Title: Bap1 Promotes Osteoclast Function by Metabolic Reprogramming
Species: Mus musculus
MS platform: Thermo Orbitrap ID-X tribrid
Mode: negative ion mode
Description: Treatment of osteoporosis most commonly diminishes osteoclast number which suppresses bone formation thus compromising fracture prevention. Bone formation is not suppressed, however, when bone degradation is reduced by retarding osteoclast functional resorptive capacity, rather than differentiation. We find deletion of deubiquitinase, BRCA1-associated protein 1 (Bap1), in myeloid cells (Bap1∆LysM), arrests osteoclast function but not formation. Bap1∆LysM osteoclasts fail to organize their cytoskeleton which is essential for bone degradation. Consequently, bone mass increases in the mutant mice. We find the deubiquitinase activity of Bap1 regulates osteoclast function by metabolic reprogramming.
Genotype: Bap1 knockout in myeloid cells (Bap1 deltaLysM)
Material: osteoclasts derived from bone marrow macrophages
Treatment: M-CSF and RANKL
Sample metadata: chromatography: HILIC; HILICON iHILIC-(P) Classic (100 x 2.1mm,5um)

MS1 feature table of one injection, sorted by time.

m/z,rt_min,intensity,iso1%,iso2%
436.890,3.09,1.7e3,-,-
154.018,3.09,1.6e3,-,-
312.095,3.09,1.6e3,-,-
231.045,3.09,1.6e3,-,-
334.914,3.09,1.6e3,-,-
223.029,3.09,1.6e3,-,-
149.047,3.09,1.5e3,-,-
152.996,3.09,1.5e3,-,-
162.042,3.13,2.6e4,7,-
276.932,3.13,1.6e4,-,-
332.916,3.13,1.6e4,-,-
173.497,3.13,6.8e3,-,-
621.315,3.13,6.8e3,-,-
119.036,3.13,4.9e3,-,-
325.184,3.13,4.8e3,-,-
245.103,3.13,2.8e3,-,-
273.135,3.13,2.4e3,-,-
138.020,3.13,2.0e3,-,-
159.031,3.13,1.8e3,-,-
225.026,3.13,1.7e3,-,-
133.992,3.13,1.6e3,-,-
193.072,3.13,1.6e3,-,-
439.876,3.13,1.5e3,-,-
229.145,3.13,1.5e3,-,-
166.027,3.13,1.5e3,-,-
184.020,3.13,1.3e3,-,-
210.939,3.13,1.2e3,-,-
196.065,3.16,2.0e4,-,-
135.971,3.16,4.0e3,-,-
297.193,3.16,3.5e3,-,-
336.899,3.16,2.8e3,-,-
174.907,3.16,2.4e3,-,-
380.906,3.16,2.3e3,-,-
136.899,3.16,2.2e3,-,-
134.898,3.16,2.2e3,-,-
291.145,3.16,2.2e3,-,-
277.129,3.16,2.1e3,-,-
297.153,3.16,2.0e3,-,-
150.887,3.16,1.7e3,-,-
211.098,3.16,1.2e3,-,-
112.052,3.19,2.2e4,-,-
96.977,3.19,1.5e4,-,-
117.031,3.19,4.2e3,-,-
141.021,3.19,3.5e3,-,-
182.023,3.19,3.3e3,-,-
175.018,3.19,3.2e3,-,-
215.056,3.19,2.4e3,-,-
201.035,3.19,1.9e3,-,-
163.039,3.19,1.5e3,-,-
239.044,3.19,1.5e3,-,-
171.832,3.19,1.4e3,-,-
130.957,3.22,4.1e4,-,-
300.040,3.22,4.3e3,-,-
132.954,3.25,1.6e4,-,-
151.026,3.25,1.4e4,-,-
96.969,3.25,8.3e3,-,-
225.055,3.25,2.1e3,-,-
433.028,3.25,1.9e3,-,-
166.054,3.28,4.0e4,-,-
83.025,3.28,3.9e4,-,-
93.010,3.28,3.5e4,4,-
201.054,3.28,1.5e4,-,-
203.051,3.28,6.1e3,-,-
269.051,3.28,3.2e3,-,-
122.036,3.28,2.8e3,-,-
434.895,3.28,2.7e3,-,-
217.083,3.28,2.3e3,-,-
168.033,3.28,2.2e3,-,-
203.092,3.28,1.8e3,-,-
185.155,3.28,1.6e3,-,-
129.092,3.28,1.4e3,-,-
147.045,3.31,1.7e4,9,-
199.038,3.31,4.3e3,-,-
189.077,3.31,2.5e3,-,-
350.109,3.31,2.0e3,-,-
265.148,3.31,1.9e3,-,-
187.003,3.31,1.9e3,-,-
137.072,3.31,1.9e3,-,-
317.161,3.31,1.6e3,-,-
131.036,3.31,1.3e3,-,-
135.056,3.31,1.2e3,-,-
156.057,3.31,1.2e3,-,-
185.022,3.34,1.4e4,-,-
187.019,3.34,4.6e3,-,-
244.094,3.34,4.6e3,-,-
417.181,3.34,3.4e3,-,-
152.884,3.34,1.7e3,-,-
289.130,3.34,1.4e3,-,-
165.067,3.34,1.4e3,-,-
164.070,3.37,1.6e4,-,-
108.020,3.37,3.5e3,-,-
164.076,3.37,2.7e3,-,-
315.906,3.37,1.5e3,-,-
226.013,3.37,1.3e3,-,-
132.868,3.39,2.5e4,-,-
95.980,3.39,2.1e4,-,-
87.009,3.39,1.3e4,-,-
157.052,3.39,2.2e3,-,-
399.275,3.39,1.8e3,-,-
130.066,3.39,1.7e3,-,-
